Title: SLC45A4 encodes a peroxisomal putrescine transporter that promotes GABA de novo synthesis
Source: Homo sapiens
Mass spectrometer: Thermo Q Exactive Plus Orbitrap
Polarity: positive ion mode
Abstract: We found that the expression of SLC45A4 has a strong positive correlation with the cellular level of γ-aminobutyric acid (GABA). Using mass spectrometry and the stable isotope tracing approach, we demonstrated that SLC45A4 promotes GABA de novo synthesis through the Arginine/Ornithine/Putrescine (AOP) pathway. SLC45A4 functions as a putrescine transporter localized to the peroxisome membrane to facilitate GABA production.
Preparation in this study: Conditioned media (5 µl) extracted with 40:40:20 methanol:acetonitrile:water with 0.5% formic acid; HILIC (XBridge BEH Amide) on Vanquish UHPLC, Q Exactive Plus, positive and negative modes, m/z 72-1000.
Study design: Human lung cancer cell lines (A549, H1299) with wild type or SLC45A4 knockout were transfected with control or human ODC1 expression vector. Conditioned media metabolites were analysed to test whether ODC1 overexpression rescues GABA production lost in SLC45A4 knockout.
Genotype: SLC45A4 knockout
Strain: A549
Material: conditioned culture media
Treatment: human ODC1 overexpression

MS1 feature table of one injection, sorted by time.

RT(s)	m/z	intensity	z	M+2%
940	109.102	3.8e4	-	-
941	225.072	1.3e5	-	-
941	267.144	6.5e4	-	-
941	112.040	6.0e4	-	-
942	253.128	1.3e5	-	-
942	416.249	1.0e5	-	-
942	252.171	8.8e4	-	-
942	685.282	8.3e4	-	-
942	121.040	8.2e4	-	-
942	481.317	6.4e4	-	-
942	222.113	5.6e4	-	-
942	429.275	5.1e4	-	-
942	213.160	3.8e4	-	-
942	358.207	1.6e5	-	-
942	298.186	1.1e5	-	-
942	145.097	6.6e4	-	-
942	160.097	6.5e4	-	-
942	76.076	5.1e4	-	-
942	120.102	5.1e4	-	-
942	564.359	4.7e4	-	-
942	227.089	4.5e4	-	-
942	255.120	4.3e4	-	-
942	448.276	3.8e4	-	-
942	234.170	1.1e5	-	-
942	138.055	9.0e4	-	-
942	231.084	5.9e4	-	-
942	119.082	5.7e4	-	-
942	415.780	4.8e4	-	-
942	268.176	4.6e4	-	-
942	259.115	4.6e4	-	-
942	335.181	4.4e4	-	-
942	216.123	4.3e4	-	-
943	298.150	6.7e4	-	-
943	176.092	5.1e4	-	-
943	281.159	4.8e4	-	-
943	328.197	2.0e5	-	-
943	235.118	1.8e5	-	-
943	113.108	1.3e5	-	-
943	152.071	1.1e5	-	-
943	520.333	8.2e4	-	-
